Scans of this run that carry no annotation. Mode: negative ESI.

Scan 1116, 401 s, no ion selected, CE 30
+++ (>25%): 59.011	78.959	112.991	156.989	173.003	174.995	202.983	217.010	225.104 | ++ (5-25%): 79.863	84.040	102.956	141.007	168.839

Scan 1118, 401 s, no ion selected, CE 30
+++ (>25%): 59.015	78.961	102.959	112.990	156.971	158.920	174.988	203.006 | ++ (5-25%): 59.217	84.049	86.989	111.007	118.963	127.921

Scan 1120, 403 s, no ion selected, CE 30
+++ (>25%): 59.016	217.010 | ++ (5-25%): 70.479	86.060	94.917	96.973	102.955	104.953	141.012	158.936	170.830	174.988	202.981	506.905

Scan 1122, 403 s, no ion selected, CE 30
+++ (>25%): 59.015	78.961	87.047	102.953	112.985	174.996	188.975	217.012	426.018	436.232	506.933 | ++ (5-25%): 83.018	89.965	111.003

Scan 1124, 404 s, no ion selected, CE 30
+++ (>25%): 59.016	112.983	156.983	173.009	175.000	217.004 | ++ (5-25%): 78.960	79.458	87.043	102.957	104.955	108.906	160.983	506.931

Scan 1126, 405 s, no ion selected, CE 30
+++ (>25%): 59.013	112.986	141.022	156.986	202.986	217.005 | ++ (5-25%): 78.960	94.932	129.966	133.006	160.961	173.014	174.956	174.986

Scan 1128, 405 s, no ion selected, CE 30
+++ (>25%): 59.013	102.947	141.022	173.011	175.002	217.007 | ++ (5-25%): 92.936	112.993	128.996	144.997	156.093	156.986	158.918	158.988

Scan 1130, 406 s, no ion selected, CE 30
+++ (>25%): 59.012	78.959	156.982	158.929 | ++ (5-25%): 84.046	87.048	92.923	112.989	114.969	119.034	134.045	134.868	188.974	202.989

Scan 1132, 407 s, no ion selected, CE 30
+++ (>25%): 59.013	112.987	217.011 | ++ (5-25%): 59.039	83.350	99.082	102.956	111.010	119.032	156.980	158.922	160.975	202.989	426.003

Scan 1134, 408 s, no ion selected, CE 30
+++ (>25%): 59.017	102.964	141.017	217.008 | ++ (5-25%): 62.221	71.047	84.017	94.926	112.979	129.093	134.056	140.615	156.976	158.924

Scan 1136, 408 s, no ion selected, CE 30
+++ (>25%): 59.013	119.035	134.050	156.984	158.920	174.994	217.005	426.025 | ++ (5-25%): 71.028	78.962	90.356	94.923	111.023	112.983

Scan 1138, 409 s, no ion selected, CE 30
+++ (>25%): 59.016	84.047	112.982	134.048	158.926	173.017	174.989	216.990	328.051	346.046	426.020 | ++ (5-25%): 102.959	156.982	188.969

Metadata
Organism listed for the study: Drosophila melanogaster
MS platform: Waters Xevo QTofMS
Run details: strain: w1118; organism: Drosophila melanogaster; sex: male
Study: Metabolomic analysis of lipt2 mutants in drosophila melanogaster
Repository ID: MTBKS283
